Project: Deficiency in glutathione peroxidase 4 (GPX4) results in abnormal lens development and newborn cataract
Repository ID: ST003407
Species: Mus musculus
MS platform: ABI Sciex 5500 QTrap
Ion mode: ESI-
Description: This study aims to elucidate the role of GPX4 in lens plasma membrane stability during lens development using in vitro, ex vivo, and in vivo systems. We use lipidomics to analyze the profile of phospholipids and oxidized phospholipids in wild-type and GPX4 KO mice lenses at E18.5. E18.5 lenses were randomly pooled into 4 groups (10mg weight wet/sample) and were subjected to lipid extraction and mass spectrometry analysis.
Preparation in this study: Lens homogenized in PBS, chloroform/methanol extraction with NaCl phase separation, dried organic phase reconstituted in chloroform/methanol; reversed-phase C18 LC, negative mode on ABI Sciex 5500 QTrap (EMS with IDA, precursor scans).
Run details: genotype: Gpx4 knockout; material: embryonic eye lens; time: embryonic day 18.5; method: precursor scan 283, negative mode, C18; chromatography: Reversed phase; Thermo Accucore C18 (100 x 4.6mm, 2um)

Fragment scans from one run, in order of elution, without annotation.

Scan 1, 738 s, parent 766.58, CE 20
strong (>30%): 303.23
medium (5-30%): 283.25 305.19 331.25 480.22 766.34
weak (<5%): 259.25 301.26

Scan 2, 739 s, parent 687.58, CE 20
strong (>30%): 159.12 283.25
medium (5-30%): 143.10 357.17 449.19 687.46
weak (<5%): 151.09 283.74 348.99 359.04 429.00 431.25 459.32 541.95 547.88 627.89 641.55 643.47 647.92 653.40 668.09

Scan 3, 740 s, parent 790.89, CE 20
strong (>30%): 283.25 327.27 480.28
medium (5-30%): 281.31 309.05 317.04 328.33 328.75 385.01 399.45 462.89 466.35 508.86 539.06 626.92 644.90 666.94 670.93 710.85 744.63 790.63 790.85

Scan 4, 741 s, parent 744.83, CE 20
strong (>30%): 281.25 282.22 283.29 744.46
medium (5-30%): 309.24 310.20 381.10 386.93 414.90 418.91 423.00 447.35 462.14 468.94 476.86 479.11 479.33 480.21 499.04 540.95 580.80 624.91

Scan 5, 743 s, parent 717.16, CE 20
strong (>30%): 256.25 281.27 282.27 452.16 717.40
medium (5-30%): 255.19 255.39 283.45 453.16 472.90 479.34 671.46 716.96
weak (<5%): 255.84 281.56 382.91 657.00

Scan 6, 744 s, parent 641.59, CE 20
strong (>30%): 412.88 641.41
medium (5-30%): 305.96 517.86 595.41 641.85

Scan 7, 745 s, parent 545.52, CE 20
strong (>30%): 545.38
medium (5-30%): 312.96 318.06 326.05 330.95 334.01 337.99 358.10 362.03 381.15 381.96 401.85 421.85 433.24 462.00 464.92 486.10 499.39 505.02 505.89 524.92 527.40

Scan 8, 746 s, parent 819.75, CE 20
strong (>30%): 819.62
medium (5-30%): 281.35 306.25 309.25 311.29 315.13 319.09 331.25 338.33 356.15 407.95 428.00 431.86 473.25 486.05 535.85 628.25 759.62 759.85 773.61 801.61 820.04

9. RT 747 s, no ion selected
strong (>30%): 641.91 702.92 717.37 744.81 767.23 794.00 830.28
medium (5-30%): 566.40 583.67 611.50 636.00 653.00 709.08 728.80 775.00 784.14 820.18
weak (<5%): 407.25 510.75 537.50 593.57 757.71

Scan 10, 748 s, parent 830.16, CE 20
strong (>30%): 281.25 301.16 302.17 770.42
medium (5-30%): 217.08 283.29 466.19 488.25 506.22
weak (<5%): 284.21 284.38 286.12 307.34 465.18 498.05 533.83 567.95 621.46 622.44 623.85

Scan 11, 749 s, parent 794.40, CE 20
strong (>30%): 331.23
medium (5-30%): 283.25 329.21 333.25 359.23 462.22 465.19 466.20 480.25 794.39
weak (<5%): 281.25 305.29 311.36 312.50 313.25 331.63 332.25 424.35 479.25 527.24 530.21 734.80

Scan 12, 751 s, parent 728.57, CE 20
strong (>30%): 281.22 282.24 283.26 383.30 445.24 446.20 463.21 464.23 728.41
medium (5-30%): 281.80 337.35 367.27 402.19 403.19 411.35 422.40 462.34 462.81 668.83 682.53 728.88
weak (<5%): 401.33
